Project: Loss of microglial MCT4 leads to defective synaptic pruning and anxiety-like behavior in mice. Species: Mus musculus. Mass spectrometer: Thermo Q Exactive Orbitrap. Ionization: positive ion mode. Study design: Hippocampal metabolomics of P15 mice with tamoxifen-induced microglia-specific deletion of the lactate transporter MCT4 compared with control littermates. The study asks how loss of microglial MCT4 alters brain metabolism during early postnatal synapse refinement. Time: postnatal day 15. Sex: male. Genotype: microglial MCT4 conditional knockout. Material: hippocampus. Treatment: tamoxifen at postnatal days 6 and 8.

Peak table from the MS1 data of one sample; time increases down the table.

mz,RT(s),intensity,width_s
310.162,230,4.4e5,4
420.283,230,1.7e5,2
126.990,230,1.5e5,4
106.029,230,2.4e5,3
302.176,230,2.0e5,4
212.986,230,1.2e5,4
323.882,230,1.2e5,2
190.979,230,5.7e5,5
96.961,230,5.7e5,2
302.914,230,5.1e5,4
175.492,230,4.9e5,3
115.016,230,4.6e5,4
296.146,230,4.1e5,3
170.961,230,4.1e5,5
296.971,230,3.8e5,4
192.976,230,3.1e5,4
160.984,230,2.8e5,6
84.960,230,2.7e5,4
122.552,230,2.4e5,4
110.033,230,2.3e5,5
316.891,230,2.2e5,3
432.257,230,2.1e5,3
386.255,230,2.0e5,3
137.038,230,2.0e5,5
111.537,230,1.8e5,7
125.038,230,1.7e5,5
407.249,230,1.7e5,4
305.913,230,1.6e5,2
173.957,230,1.6e5,3
92.522,230,1.3e5,2
77.999,230,5.5e5,9
320.884,230,5.5e5,3
185.023,230,4.4e5,8
411.264,230,3.2e5,3
124.956,230,3.1e5,8
133.993,230,2.9e5,3
217.979,230,2.8e5,4
218.978,230,2.7e5,3
275.938,230,2.7e5,5
155.001,230,2.7e5,4
117.960,230,2.7e5,8
131.553,230,2.6e5,5
161.495,230,2.2e5,2
140.015,230,2.1e5,6
237.020,230,1.9e5,4
314.944,230,1.7e5,3
544.339,230,1.6e5,3
93.504,230,1.5e5,3
734.566,230,1.4e5,3
165.983,231,5.2e5,6
131.930,231,3.1e5,5
496.340,231,2.3e5,7
192.022,231,2.2e5,7
304.911,231,1.3e5,3
108.023,231,5.0e5,6
140.951,231,4.4e5,5
211.988,231,4.2e5,4
193.504,231,3.8e5,2
524.371,231,2.9e5,6
162.984,231,2.3e5,5
168.999,231,2.0e5,6
126.005,231,1.8e5,3
82.019,231,1.8e5,6
193.007,231,1.8e5,2
130.492,231,1.7e5,4
308.858,231,1.5e5,3
219.976,231,1.0e5,3
238.004,231,9.0e4,9
116.524,231,5.3e5,7
150.996,231,4.1e5,7
194.975,231,1.9e5,7
112.956,231,9.1e4,3
91.505,232,5.7e5,8
119.014,232,1.6e5,12
132.004,232,1.5e5,6
92.503,232,1.0e5,3
134.045,232,1.1e5,4
107.518,232,9.8e4,6
82.022,233,4.8e5,2
247.943,233,4.5e5,11
96.961,233,3.4e5,3
198.011,233,2.3e5,4
131.023,233,1.5e5,3
196.994,233,1.1e5,10
176.996,233,9.5e4,4
102.509,233,9.0e4,3
308.091,233,8.3e4,4
113.960,233,6.9e4,3
282.910,233,1.7e5,5
221.994,233,1.1e5,6
468.308,233,8.0e4,3
100.967,233,8.0e4,3
110.001,233,7.2e4,2
105.045,233,5.8e4,5
151.005,233,4.3e5,8
185.989,233,9.6e4,3
110.037,233,8.2e4,9
213.019,233,7.8e4,4
179.991,234,1.2e5,11
69.994,234,1.1e5,2
125.045,234,8.4e4,3
150.005,234,5.4e4,3
224.988,234,1.8e5,10
200.033,234,1.8e5,11
103.034,234,9.3e4,10
181.503,234,9.2e4,3
130.035,234,8.3e4,2
165.991,234,8.1e4,3
225.987,234,7.8e4,3
292.999,234,7.6e4,13
250.972,234,7.5e4,17
110.003,234,6.1e4,4
82.022,235,3.8e5,4
125.530,235,2.2e5,2
199.001,235,8.6e4,14
169.002,235,7.4e4,7
131.032,235,5.6e4,2
117.066,236,1.1e5,22
171.518,236,7.1e4,3
139.012,236,1.3e5,4
130.050,236,9.1e4,12
150.506,236,7.7e4,5
151.507,236,6.0e4,3
252.973,236,5.3e4,2
118.050,236,4.9e4,2
72.937,236,2.3e5,10
354.932,236,1.2e5,11
165.994,236,1.0e5,10
275.960,236,8.7e4,12
82.998,236,5.6e4,2
159.990,236,5.3e4,3
193.989,237,1.7e5,11
159.986,237,5.4e4,4
100.957,237,4.9e4,3
147.031,237,6.7e4,6
113.518,237,1.0e5,4
111.538,237,7.3e4,2
89.002,237,6.0e4,4
153.033,237,5.7e4,3
166.983,237,5.0e4,4
115.964,238,3.3e5,3
207.985,238,3.2e5,19
142.991,238,7.3e4,7
125.964,238,6.0e4,4
185.989,238,5.5e4,3
122.964,238,5.2e4,2
169.017,238,5.1e4,3
194.118,238,2.7e5,9
116.107,238,1.1e5,11
172.038,238,1.0e5,11
155.012,238,5.8e4,5
122.542,238,1.1e5,5
184.037,238,5.7e4,3
167.506,238,5.6e4,4
169.086,238,4.1e4,2
145.980,238,4.0e4,3
291.998,239,9.9e4,11
155.003,239,6.5e4,4
125.096,239,4.7e4,3
128.071,239,5.5e4,3
115.964,240,3.3e5,11
119.037,240,2.2e5,4
155.000,240,1.3e5,3
651.185,240,1.2e5,6
159.006,240,1.1e5,20
221.017,240,9.0e4,9
85.067,240,8.9e4,2
232.961,240,5.9e4,2
99.081,240,5.0e4,2
650.983,240,9.8e4,10
226.050,240,7.0e4,3
542.988,240,7.6e4,3
110.017,241,5.5e5,11
212.012,241,2.9e5,11
144.043,241,2.1e5,12
542.821,241,2.0e5,2
94.546,241,1.9e5,5
294.000,241,1.9e5,13
142.027,241,1.3e5,15
161.050,241,1.2e5,18
98.509,241,6.8e4,3
183.982,241,6.6e4,7
100.051,241,6.0e4,1
298.877,241,5.3e4,3
184.485,241,4.8e4,2
90.507,241,5.7e5,2
650.783,241,9.0e4,6
99.513,241,2.1e5,3
542.655,241,1.1e5,6
91.025,242,5.7e4,6
542.487,242,9.1e4,4
173.078,242,7.6e4,8
85.067,242,6.5e4,3
100.039,242,5.7e4,4
118.050,243,4.0e4,2
249.938,243,4.0e4,2
252.974,243,5.7e4,8
348.071,243,1.3e5,13
196.039,243,1.2e5,8
114.517,243,1.0e5,9
